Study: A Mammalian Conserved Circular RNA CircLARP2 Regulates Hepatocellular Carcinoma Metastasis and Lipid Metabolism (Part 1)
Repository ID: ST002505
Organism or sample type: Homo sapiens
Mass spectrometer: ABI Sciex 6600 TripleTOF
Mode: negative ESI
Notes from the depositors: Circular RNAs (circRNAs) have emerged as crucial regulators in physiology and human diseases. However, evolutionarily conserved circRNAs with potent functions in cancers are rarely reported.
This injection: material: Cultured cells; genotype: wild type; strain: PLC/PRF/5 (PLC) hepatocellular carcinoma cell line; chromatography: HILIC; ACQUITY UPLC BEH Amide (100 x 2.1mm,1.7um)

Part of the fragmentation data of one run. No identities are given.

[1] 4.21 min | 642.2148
{"x": [146.041, 190.071, 203.066, 203.080, 204.082, 225.060, 226.069, 330.083, 372.092, 394.089, 416.141, 430.221, 431.215, 438.102],
 "relInt": [15, 58, 29, 44, 58, 58, 44, 15, 15, 15, 86, 100, 15, 15]}

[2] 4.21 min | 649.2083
{"x": [190.071, 241.039, 416.136, 430.209, 430.230, 445.109, 446.115],
 "relInt": [29, 10, 29, 10, 10, 100, 19]}

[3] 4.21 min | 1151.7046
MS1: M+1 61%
{"x": [92.922, 290.072, 416.141, 445.115, 446.127, 649.188, 1092.244, 1148.014, 1148.067, 1151.698],
 "relInt": [1, 1, 1, 3, 1, 1, 1, 2, 1, 100]}

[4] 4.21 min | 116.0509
{"x": [116.051],
 "relInt": [100]}

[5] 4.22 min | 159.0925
{"x": [59.017, 99.927, 116.924],
 "relInt": [100, 100, 100]}

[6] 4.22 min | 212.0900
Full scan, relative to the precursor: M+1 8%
{"x": [44.998, 59.014, 74.029, 84.017, 84.041, 84.081, 88.042, 89.022, 100.035, 102.052, 110.023, 128.034, 130.090, 146.046],
 "relInt": [2, 4, 11, 4, 7, 4, 7, 4, 4, 11, 19, 7, 100, 7]}

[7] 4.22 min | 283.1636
{"x": [61.988, 130.089],
 "relInt": [100, 10]}

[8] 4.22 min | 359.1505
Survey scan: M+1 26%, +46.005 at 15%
{"x": [59.015, 89.026, 102.054, 130.084, 146.044, 147.048, 164.069, 164.080, 190.062, 190.081, 203.078, 214.039, 225.060, 359.145],
 "relInt": [23, 12, 12, 100, 23, 23, 23, 23, 12, 12, 12, 12, 12, 46]}

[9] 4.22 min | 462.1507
{"x": [71.010, 113.021, 115.019, 125.022, 143.034, 169.028, 187.032, 187.042, 192.054, 205.049, 205.063, 236.069, 277.066, 367.087],
 "relInt": [18, 9, 26, 9, 9, 18, 26, 44, 100, 18, 18, 26, 18, 18]}

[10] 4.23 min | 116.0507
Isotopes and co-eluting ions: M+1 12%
{"x": [99.931],
 "relInt": [100]}

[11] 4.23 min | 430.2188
{"x": [100.038, 102.058, 116.049, 128.033, 130.085, 144.034, 146.046, 147.051, 174.080, 190.069, 203.082, 204.086, 225.067, 226.058],
 "relInt": [7, 9, 7, 4, 11, 4, 100, 7, 4, 86, 22, 24, 11, 9]}

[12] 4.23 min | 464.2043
{"x": [130.087, 130.093, 146.044, 156.068, 160.094, 164.073, 174.071, 190.073, 203.080, 222.033, 226.069, 299.099, 430.230, 464.209],
 "relInt": [26, 9, 9, 9, 9, 17, 9, 26, 17, 17, 17, 17, 43, 100]}

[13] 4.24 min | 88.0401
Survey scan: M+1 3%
{"x": [88.038],
 "relInt": [100]}

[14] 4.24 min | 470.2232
{"x": [78.959, 130.089, 164.073, 203.080, 204.080, 205.067, 225.050, 226.065, 231.087, 249.091, 283.164, 291.100, 317.144, 430.221],
 "relInt": [9, 55, 100, 28, 18, 51, 18, 18, 18, 46, 28, 18, 90, 77]}

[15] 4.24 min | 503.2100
{"x": [164.073, 187.038, 203.078, 203.094, 225.067, 226.075, 241.043, 261.038, 282.087, 317.157, 372.122, 408.132, 429.134, 445.112],
 "relInt": [6, 10, 25, 10, 10, 6, 6, 77, 6, 10, 100, 6, 6, 6]}

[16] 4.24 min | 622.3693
{"x": [71.013, 89.022, 161.050, 225.050, 261.038, 282.071, 337.017, 367.103, 372.125, 372.136, 407.130, 409.114, 409.131, 483.162],
 "relInt": [33, 33, 33, 33, 33, 33, 33, 33, 100, 33, 33, 33, 67, 33]}

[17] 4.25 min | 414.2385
{"x": [89.026, 113.024, 115.025, 130.085, 146.043, 157.037, 162.989, 164.078, 169.029, 187.038, 262.049, 277.078, 367.095, 414.235],
 "relInt": [20, 20, 30, 100, 20, 30, 20, 20, 30, 68, 30, 51, 30, 93]}

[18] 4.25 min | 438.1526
{"x": [94.919, 130.047, 130.060, 130.087, 131.037, 146.044, 154.061, 155.062, 203.080, 212.099, 217.063, 225.071, 356.159, 414.238],
 "relInt": [17, 34, 34, 69, 17, 34, 34, 52, 86, 34, 69, 100, 52, 34]}

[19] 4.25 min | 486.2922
{"x": [116.074, 150.048, 164.071, 172.108, 187.109, 203.080, 203.088, 216.129, 225.060, 225.075, 261.045, 265.141, 282.078, 442.259],
 "relInt": [11, 4, 7, 27, 4, 9, 4, 7, 7, 7, 42, 9, 9, 100]}

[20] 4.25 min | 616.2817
{"x": [164.071, 203.080, 261.043, 390.144, 412.121, 420.219, 429.152, 442.268, 451.124, 464.197, 486.287, 548.251, 548.280, 616.285],
 "relInt": [17, 25, 25, 42, 25, 25, 33, 42, 33, 25, 56, 33, 100, 25]}

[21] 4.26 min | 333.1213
{"x": [61.991, 71.009, 72.008, 88.037, 130.090, 143.950, 147.050, 164.074],
 "relInt": [9, 9, 9, 9, 58, 9, 36, 100]}

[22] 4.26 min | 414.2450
{"x": [59.014, 115.022, 116.046, 130.089, 147.041, 150.062, 157.023, 158.042, 164.067, 187.038, 188.047, 223.003, 318.096, 414.240],
 "relInt": [25, 25, 25, 75, 25, 25, 25, 25, 25, 50, 50, 50, 50, 100]}

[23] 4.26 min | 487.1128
{"x": [130.085, 142.051, 146.044, 172.104, 203.080, 225.060, 261.018, 261.038, 262.047, 266.141, 282.080, 283.027, 356.130, 443.273],
 "relInt": [20, 20, 20, 20, 40, 60, 20, 100, 20, 20, 20, 40, 40, 80]}

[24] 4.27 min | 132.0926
{"x": [47.003],
 "relInt": [100]}

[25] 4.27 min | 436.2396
{"x": [61.986, 71.016, 88.037, 89.022, 92.924, 100.040, 101.029, 119.038, 130.053, 130.084, 164.071, 225.064, 283.015, 283.160],
 "relInt": [1, 1, 4, 4, 3, 4, 4, 7, 4, 100, 4, 3, 3, 18]}

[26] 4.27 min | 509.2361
{"x": [130.085, 180.060, 188.043, 203.076, 225.064, 283.025, 283.039, 283.082, 283.162, 304.026, 356.132, 356.159, 357.151, 357.172],
 "relInt": [88, 18, 18, 18, 88, 35, 18, 18, 88, 18, 35, 100, 18, 18]}

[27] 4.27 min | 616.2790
{"x": [164.065, 203.080, 208.147, 225.054, 241.128, 283.162, 390.144, 412.118, 420.222, 429.143, 451.136, 548.280, 580.307, 581.310],
 "relInt": [10, 21, 10, 10, 10, 21, 41, 21, 51, 31, 21, 100, 31, 21]}

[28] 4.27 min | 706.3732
{"x": [61.988, 164.069, 388.101, 390.125, 390.141, 429.143, 445.109, 451.121, 503.069, 548.284, 676.379, 677.359, 688.364, 706.367],
 "relInt": [1, 3, 1, 1, 1, 3, 1, 1, 3, 6, 20, 4, 3, 100]}

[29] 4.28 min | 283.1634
{"x": [45.993, 61.990, 120.976, 130.087],
 "relInt": [1, 100, 1, 19]}

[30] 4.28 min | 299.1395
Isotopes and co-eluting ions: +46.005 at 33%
{"x": [61.988, 74.023, 78.913, 113.060, 130.065, 130.085, 192.054, 203.078, 225.064, 241.041],
 "relInt": [17, 2, 2, 2, 1, 100, 2, 2, 3, 2]}

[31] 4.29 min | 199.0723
{"x": [41.998, 56.049, 57.034, 74.020, 98.058, 111.055, 113.076, 116.929, 116.938, 162.837],
 "relInt": [25, 25, 25, 75, 25, 50, 50, 100, 25, 25]}

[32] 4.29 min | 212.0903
{"x": [59.007, 59.014, 84.082, 88.042, 130.087, 132.054],
 "relInt": [1, 4, 1, 1, 100, 1]}

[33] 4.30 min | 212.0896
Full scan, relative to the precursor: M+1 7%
{"x": [59.017, 82.067, 129.682, 130.085],
 "relInt": [8, 3, 3, 100]}

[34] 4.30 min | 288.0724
{"x": [59.016, 61.987, 85.009, 98.977, 113.054, 115.021, 116.046, 130.087, 142.965, 169.092, 169.970, 200.141, 226.037],
 "relInt": [8, 56, 3, 3, 3, 3, 3, 100, 6, 3, 3, 3, 6]}

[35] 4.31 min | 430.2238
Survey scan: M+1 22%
{"x": [59.016, 92.928, 130.090, 144.030, 145.036, 188.050, 203.078, 204.088, 225.056, 226.069, 228.070, 241.052, 288.070, 430.221],
 "relInt": [2, 2, 32, 2, 2, 5, 10, 7, 7, 5, 5, 5, 5, 100]}

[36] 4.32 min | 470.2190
{"x": [92.931, 130.084, 164.071, 205.065, 225.069, 241.049, 247.007, 249.091, 282.087, 283.025, 283.164, 297.115, 299.121, 317.147],
 "relInt": [11, 95, 46, 11, 23, 11, 11, 11, 11, 11, 23, 23, 17, 100]}

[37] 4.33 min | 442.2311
{"x": [59.015, 64.952, 88.044, 119.035, 164.067, 180.065, 182.090, 200.101, 200.111, 225.075, 258.140, 276.994, 299.002, 329.172],
 "relInt": [25, 25, 49, 37, 25, 25, 37, 100, 49, 25, 25, 25, 25, 25]}

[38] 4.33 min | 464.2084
{"x": [113.069, 130.089, 155.083, 164.074, 187.071, 197.964, 199.067, 225.064, 233.064, 261.045, 283.155, 285.076, 357.180, 464.203],
 "relInt": [5, 14, 9, 14, 5, 5, 9, 9, 14, 14, 9, 9, 9, 100]}

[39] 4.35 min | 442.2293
{"x": [88.044, 101.023, 158.088, 164.071, 182.094, 186.124, 200.101, 201.084, 258.154, 262.042, 272.164, 329.190, 400.213, 442.226],
 "relInt": [13, 5, 8, 10, 17, 13, 68, 8, 10, 8, 10, 8, 8, 100]}

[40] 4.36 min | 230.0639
{"x": [59.014, 60.991, 130.087, 131.087, 132.088],
 "relInt": [1, 2, 100, 1, 3]}

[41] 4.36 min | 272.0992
{"x": [91.026, 103.038, 119.034, 130.087, 210.063, 212.072],
 "relInt": [3, 3, 3, 100, 7, 7]}

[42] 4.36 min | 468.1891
{"x": [130.087, 131.090, 299.135],
 "relInt": [100, 2, 17]}

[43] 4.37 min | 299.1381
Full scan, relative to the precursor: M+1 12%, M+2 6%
{"x": [130.087],
 "relInt": [100]}

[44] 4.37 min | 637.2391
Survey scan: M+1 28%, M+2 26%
{"x": [130.085, 299.138, 300.142],
 "relInt": [39, 100, 2]}

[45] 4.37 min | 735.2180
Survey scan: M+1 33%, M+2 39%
{"x": [130.085, 228.063, 299.135, 300.135, 468.183],
 "relInt": [14, 4, 100, 2, 4]}

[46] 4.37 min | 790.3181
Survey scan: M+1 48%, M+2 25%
{"x": [130.090, 228.065, 283.162, 284.158, 284.175, 299.140, 300.128, 301.127, 326.044, 452.190, 452.216, 468.180, 621.258, 637.228],
 "relInt": [10, 6, 55, 2, 4, 100, 3, 2, 2, 3, 10, 8, 5, 3]}

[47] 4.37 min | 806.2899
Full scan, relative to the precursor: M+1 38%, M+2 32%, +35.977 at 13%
{"x": [130.087, 283.162, 298.203, 299.135, 300.137, 452.195, 468.183, 637.232],
 "relInt": [7, 6, 1, 100, 2, 1, 14, 9]}

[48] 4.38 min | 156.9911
{"x": [59.017],
 "relInt": [100]}

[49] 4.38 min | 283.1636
{"x": [59.016, 130.087],
 "relInt": [11, 100]}

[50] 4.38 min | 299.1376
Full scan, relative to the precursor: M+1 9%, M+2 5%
{"x": [130.087],
 "relInt": [100]}

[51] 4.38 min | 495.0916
{"x": [130.088, 131.090, 147.046, 164.074, 228.061, 299.135],
 "relInt": [100, 3, 1, 4, 7, 18]}

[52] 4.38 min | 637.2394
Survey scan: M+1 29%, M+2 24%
{"x": [130.087, 299.138, 300.135, 301.126],
 "relInt": [51, 100, 3, 2]}

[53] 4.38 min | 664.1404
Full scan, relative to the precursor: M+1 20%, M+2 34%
{"x": [130.088, 228.065, 299.135, 300.135],
 "relInt": [23, 18, 100, 3]}

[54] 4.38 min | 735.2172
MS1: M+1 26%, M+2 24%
{"x": [130.087, 228.059, 299.135, 300.142, 468.182],
 "relInt": [14, 7, 100, 3, 4]}

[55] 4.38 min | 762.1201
{"x": [130.088, 228.059, 299.133, 300.142, 326.034, 397.110, 468.179, 495.085, 566.170],
 "relInt": [8, 20, 100, 2, 2, 6, 6, 4, 4]}

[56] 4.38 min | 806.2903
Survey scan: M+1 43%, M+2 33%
{"x": [130.090, 228.065, 298.210, 299.135, 300.137, 397.110, 468.182, 495.095, 539.031, 566.164, 637.228],
 "relInt": [9, 5, 1, 100, 2, 2, 13, 4, 1, 2, 4]}

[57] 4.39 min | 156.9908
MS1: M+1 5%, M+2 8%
{"x": [59.017],
 "relInt": [100]}

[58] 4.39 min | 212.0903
{"x": [59.015, 130.087],
 "relInt": [78, 100]}

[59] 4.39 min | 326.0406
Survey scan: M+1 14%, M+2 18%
{"x": [59.014, 130.087],
 "relInt": [4, 100]}

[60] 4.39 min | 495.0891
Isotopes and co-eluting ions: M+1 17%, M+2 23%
{"x": [130.087, 131.087, 228.061, 299.135],
 "relInt": [100, 1, 8, 15]}

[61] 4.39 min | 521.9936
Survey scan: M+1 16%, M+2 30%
{"x": [59.014, 130.087, 131.087, 156.989, 228.061, 229.068],
 "relInt": [9, 100, 2, 25, 65, 2]}

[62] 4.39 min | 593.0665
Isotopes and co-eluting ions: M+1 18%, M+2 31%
{"x": [59.017, 130.087, 156.991, 228.063, 229.072, 298.200, 299.135, 300.137],
 "relInt": [1, 92, 9, 93, 1, 1, 100, 2]}

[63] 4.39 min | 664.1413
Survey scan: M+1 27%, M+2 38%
{"x": [130.090, 228.065, 299.135, 300.135, 397.110],
 "relInt": [23, 28, 100, 4, 1]}

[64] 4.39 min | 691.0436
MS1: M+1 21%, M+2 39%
{"x": [130.087, 156.989, 228.063, 229.066, 299.138, 300.137, 326.036, 397.107, 424.009, 495.082],
 "relInt": [33, 8, 68, 1, 100, 3, 8, 9, 2, 1]}

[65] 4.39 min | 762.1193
{"x": [130.087, 156.989, 228.065, 298.203, 299.138, 300.142, 326.044, 397.110, 424.009, 465.938, 468.179, 495.092, 566.147],
 "relInt": [13, 2, 45, 1, 100, 2, 4, 10, 1, 1, 6, 5, 6]}

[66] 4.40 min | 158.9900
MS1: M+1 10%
{"x": [59.017, 60.018, 60.995, 61.024],
 "relInt": [100, 1, 1, 7]}

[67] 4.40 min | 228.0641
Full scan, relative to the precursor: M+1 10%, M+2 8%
{"x": [59.014, 130.087],
 "relInt": [3, 100]}

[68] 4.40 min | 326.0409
{"x": [59.015, 130.087],
 "relInt": [3, 100]}

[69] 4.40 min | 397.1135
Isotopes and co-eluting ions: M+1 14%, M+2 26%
{"x": [59.016, 130.085, 156.989],
 "relInt": [5, 100, 3]}

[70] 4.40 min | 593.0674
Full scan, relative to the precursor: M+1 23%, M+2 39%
{"x": [59.014, 130.087, 156.991, 228.066, 229.066, 299.138, 300.140],
 "relInt": [3, 96, 9, 100, 1, 99, 2]}

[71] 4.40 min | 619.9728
{"x": [59.013, 130.087, 156.991, 228.063, 229.066, 254.969, 299.138, 326.039],
 "relInt": [4, 30, 26, 100, 1, 2, 11, 4]}

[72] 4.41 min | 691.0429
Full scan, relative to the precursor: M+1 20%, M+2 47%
{"x": [59.015, 130.087, 156.991, 228.063, 229.068, 299.138, 300.142, 326.034, 397.116, 424.018, 495.089],
 "relInt": [2, 30, 16, 100, 2, 65, 1, 6, 7, 1, 2]}

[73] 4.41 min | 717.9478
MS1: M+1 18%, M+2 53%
{"x": [59.016, 130.089, 156.989, 228.066, 229.073, 254.965, 299.140, 326.037, 352.941, 397.110, 424.015, 521.989],
 "relInt": [2, 11, 30, 100, 1, 8, 16, 22, 9, 1, 19, 1]}

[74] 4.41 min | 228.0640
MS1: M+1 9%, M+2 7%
{"x": [59.013, 130.087],
 "relInt": [2, 100]}

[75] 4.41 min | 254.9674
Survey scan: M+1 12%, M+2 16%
{"x": [59.014, 130.085],
 "relInt": [100, 9]}

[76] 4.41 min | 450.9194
{"x": [59.014, 130.084, 156.989, 157.994],
 "relInt": [57, 5, 100, 1]}

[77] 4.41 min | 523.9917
{"x": [59.015, 130.087, 131.089, 132.096, 156.991, 157.998, 158.988, 228.066, 230.062, 299.128, 301.139],
 "relInt": [8, 100, 3, 1, 18, 1, 5, 59, 13, 3, 1]}

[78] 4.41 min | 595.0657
{"x": [59.013, 59.019, 130.087, 131.090, 132.088, 156.989, 158.992, 228.063, 229.066, 230.058, 256.056, 299.135, 300.140, 301.134],
 "relInt": [2, 1, 100, 5, 2, 5, 3, 66, 5, 23, 2, 73, 3, 22]}

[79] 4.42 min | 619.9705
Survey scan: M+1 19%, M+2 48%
{"x": [59.015, 130.089, 156.991, 228.063, 229.068, 254.971, 299.138, 326.042],
 "relInt": [4, 28, 30, 100, 2, 1, 3, 5]}

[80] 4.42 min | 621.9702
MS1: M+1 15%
{"x": [59.017, 130.089, 156.991, 157.996, 158.992, 228.061, 229.068, 230.060, 254.976, 326.039, 326.052, 328.029],
 "relInt": [2, 30, 26, 1, 4, 100, 2, 19, 1, 3, 5, 1]}

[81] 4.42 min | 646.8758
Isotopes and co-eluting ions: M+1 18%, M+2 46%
{"x": [59.017, 130.087, 156.991, 228.066, 230.062, 254.967, 352.941],
 "relInt": [5, 2, 100, 5, 2, 15, 8]}

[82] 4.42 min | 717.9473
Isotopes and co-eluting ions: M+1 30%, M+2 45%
{"x": [59.015, 130.087, 156.989, 228.063, 229.066, 254.967, 326.034, 352.941, 424.015, 521.999],
 "relInt": [1, 12, 45, 100, 3, 16, 21, 11, 23, 1]}

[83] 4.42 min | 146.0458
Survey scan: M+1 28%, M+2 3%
{"x": [41.007, 43.019, 58.032],
 "relInt": [100, 33, 33]}

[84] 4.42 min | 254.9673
{"x": [59.014],
 "relInt": [100]}

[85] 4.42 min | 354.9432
{"x": [59.015, 61.019, 114.980, 156.989, 158.996],
 "relInt": [100, 2, 1, 11, 3]}

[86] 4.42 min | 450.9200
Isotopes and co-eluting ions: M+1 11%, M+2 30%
{"x": [59.014, 156.991],
 "relInt": [65, 100]}

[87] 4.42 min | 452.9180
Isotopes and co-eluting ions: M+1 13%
{"x": [59.014, 61.020, 156.989, 157.996, 158.990],
 "relInt": [58, 2, 100, 1, 20]}

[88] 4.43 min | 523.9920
{"x": [59.016, 130.087, 131.089, 132.093, 132.950, 156.991, 158.996, 228.064, 229.075, 230.060],
 "relInt": [9, 100, 3, 2, 1, 31, 10, 60, 1, 17]}

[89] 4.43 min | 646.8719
{"x": [59.016, 130.085, 156.991, 228.064, 230.058, 254.965, 352.942],
 "relInt": [7, 10, 100, 6, 2, 19, 18]}

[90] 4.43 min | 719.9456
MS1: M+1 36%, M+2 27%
{"x": [130.087, 156.991, 158.989, 228.064, 229.066, 230.063, 254.967, 326.042, 328.044, 352.931, 354.948, 424.018, 426.014, 463.955],
 "relInt": [11, 64, 4, 100, 4, 13, 7, 16, 8, 5, 3, 11, 13, 7]}

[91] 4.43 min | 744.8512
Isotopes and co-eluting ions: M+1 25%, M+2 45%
{"x": [59.015, 130.090, 156.991, 157.993, 228.064, 230.067, 254.967, 326.034, 352.942, 353.945, 354.937, 426.026, 450.921, 463.949],
 "relInt": [5, 2, 100, 1, 12, 5, 33, 3, 83, 2, 3, 2, 17, 3]}
